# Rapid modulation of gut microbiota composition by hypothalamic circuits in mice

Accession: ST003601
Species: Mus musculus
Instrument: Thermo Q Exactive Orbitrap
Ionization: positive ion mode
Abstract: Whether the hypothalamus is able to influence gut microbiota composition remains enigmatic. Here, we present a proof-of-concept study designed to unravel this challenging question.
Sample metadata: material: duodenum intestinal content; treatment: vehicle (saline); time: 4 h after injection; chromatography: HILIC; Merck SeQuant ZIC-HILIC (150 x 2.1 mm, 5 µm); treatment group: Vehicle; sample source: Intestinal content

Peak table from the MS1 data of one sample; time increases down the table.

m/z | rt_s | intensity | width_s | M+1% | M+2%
359.1031 | 531 | 8.5e5 | 16 | - | -
147.1146 | 531 | 6.7e5 | 16 | - | -
359.2284 | 531 | 6.1e5 | 19 | - | -
72.0808 | 531 | 4.8e5 | 29 | - | -
300.1914 | 531 | 4.6e5 | 16 | - | -
130.1087 | 531 | 4.4e5 | 19 | - | -
88.0757 | 531 | 3.5e5 | 16 | - | -
719.5682 | 531 | 3.2e5 | 16 | - | -
371.2284 | 531 | 2.3e5 | 23 | - | -
350.1738 | 531 | 2.2e5 | 16 | - | -
474.2918 | 531 | 1.6e5 | 26 | - | -
126.0661 | 531 | 1.4e5 | 19 | - | -
155.1180 | 531 | 1.3e5 | 10 | - | -
344.2275 | 531 | 1.2e5 | 10 | - | -
74.0964 | 535 | 8.2e5 | 32 | - | -
189.1233 | 535 | 7.0e5 | 16 | - | -
184.0722 | 535 | 7.0e5 | 26 | - | -
132.1381 | 535 | 4.6e5 | 16 | - | -
389.2389 | 535 | 3.9e5 | 23 | - | -
246.1332 | 535 | 3.9e5 | 19 | - | -
391.2000 | 535 | 3.0e5 | 29 | - | -
204.0865 | 535 | 1.9e5 | 19 | - | -
456.2807 | 535 | 1.6e5 | 13 | - | -
69.0448 | 535 | 1.2e5 | 16 | - | -
552.4020 | 538 | 1.1e6 | 13 | - | -
114.0550 | 538 | 5.4e5 | 16 | - | -
431.2496 | 538 | 1.3e5 | 23 | - | -
538.3863 | 541 | 1.2e6 | 10 | - | -
233.1494 | 541 | 1.2e6 | 13 | - | -
630.3080 | 541 | 7.0e5 | 10 | - | -
134.1175 | 541 | 3.8e5 | 16 | - | -
102.0662 | 541 | 3.1e5 | 32 | - | -
548.3702 | 541 | 3.0e5 | 13 | - | -
171.1129 | 541 | 2.3e5 | 13 | - | -
433.2654 | 541 | 2.1e5 | 16 | - | -
518.3240 | 544 | 1.0e6 | 16 | 30 | -
506.3593 | 544 | 2.2e5 | 19 | - | -
360.2125 | 544 | 1.8e5 | 23 | - | -
109.0715 | 544 | 7.0e4 | 13 | - | -
138.0486 | 548 | 2.0e6 | 10 | - | -
104.0529 | 548 | 1.9e6 | 10 | - | -
151.0579 | 548 | 1.6e6 | 10 | - | -
276.1439 | 548 | 1.6e6 | 16 | 14 | -
155.0687 | 548 | 1.4e6 | 10 | - | -
158.0679 | 548 | 1.3e6 | 10 | - | -
480.3446 | 548 | 9.6e5 | 13 | 28 | -
124.0833 | 548 | 8.6e5 | 10 | - | -
102.0550 | 548 | 7.5e5 | 16 | - | -
151.0552 | 548 | 6.8e5 | 10 | - | -
147.0764 | 548 | 6.3e5 | 10 | - | -
60.0447 | 548 | 4.6e5 | 61 | - | -
312.1913 | 548 | 1.7e5 | 55 | - | -
84.0443 | 548 | 1.6e5 | 19 | - | -
209.0920 | 548 | 1.5e5 | 19 | - | -
85.0671 | 548 | 1.1e5 | 61 | - | -
423.2233 | 548 | 1.1e5 | 23 | - | -
521.5116 | 548 | 9.3e4 | 48 | - | -
137.0458 | 551 | 1.6e6 | 26 | - | -
250.1283 | 551 | 1.2e6 | 29 | 14 | -
187.1077 | 551 | 1.1e6 | 16 | - | -
508.3757 | 551 | 9.8e5 | 13 | - | -
267.1337 | 551 | 8.4e5 | 19 | - | -
177.0434 | 551 | 7.2e5 | 13 | - | -
130.0498 | 551 | 4.5e5 | 16 | - | -
219.0797 | 551 | 1.3e5 | 29 | - | -
256.1422 | 551 | 9.6e4 | 19 | - | -
155.0814 | 551 | 7.9e4 | 16 | - | -
274.1759 | 554 | 3.9e5 | 35 | - | -
194.0480 | 554 | 1.7e5 | 19 | - | -
106.0523 | 554 | 9.6e4 | 29 | - | -
172.9563 | 554 | 9.1e4 | 42 | - | -
61.0399 | 557 | 1.3e6 | 26 | - | -
502.2864 | 557 | 2.8e5 | 13 | - | -
444.2807 | 557 | 2.1e5 | 19 | - | -
461.2598 | 557 | 1.9e5 | 26 | - | -
282.1003 | 557 | 1.7e5 | 26 | - | -
119.1180 | 557 | 1.3e5 | 16 | - | -
516.3006 | 557 | 1.0e5 | 16 | - | -
96.0444 | 557 | 9.4e4 | 35 | - | -
111.0202 | 557 | 8.5e4 | 26 | - | -
121.0991 | 560 | 2.0e6 | 16 | 7 | -
297.1442 | 560 | 1.9e6 | 16 | 15 | -
120.0661 | 560 | 1.7e6 | 16 | - | -
131.0814 | 560 | 1.6e6 | 13 | - | -
120.1368 | 560 | 1.6e6 | 16 | - | -
202.1185 | 560 | 1.5e6 | 16 | - | -
120.1077 | 560 | 1.4e6 | 19 | - | -
383.2285 | 560 | 7.0e5 | 16 | 16 | -
120.0948 | 560 | 6.4e5 | 19 | - | -
94.0526 | 560 | 6.4e5 | 67 | - | -
281.1492 | 560 | 6.1e5 | 26 | - | -
320.2064 | 560 | 5.6e5 | 13 | - | -
120.0683 | 560 | 4.9e5 | 16 | - | -
286.1756 | 560 | 3.5e5 | 38 | - | -
232.1177 | 560 | 3.4e5 | 22 | - | -
430.2655 | 560 | 3.1e5 | 16 | - | -
115.0867 | 560 | 2.9e5 | 51 | - | -
130.1084 | 560 | 2.5e5 | 10 | - | -
264.1440 | 560 | 2.2e5 | 35 | - | -
587.3398 | 560 | 2.2e5 | 10 | - | -
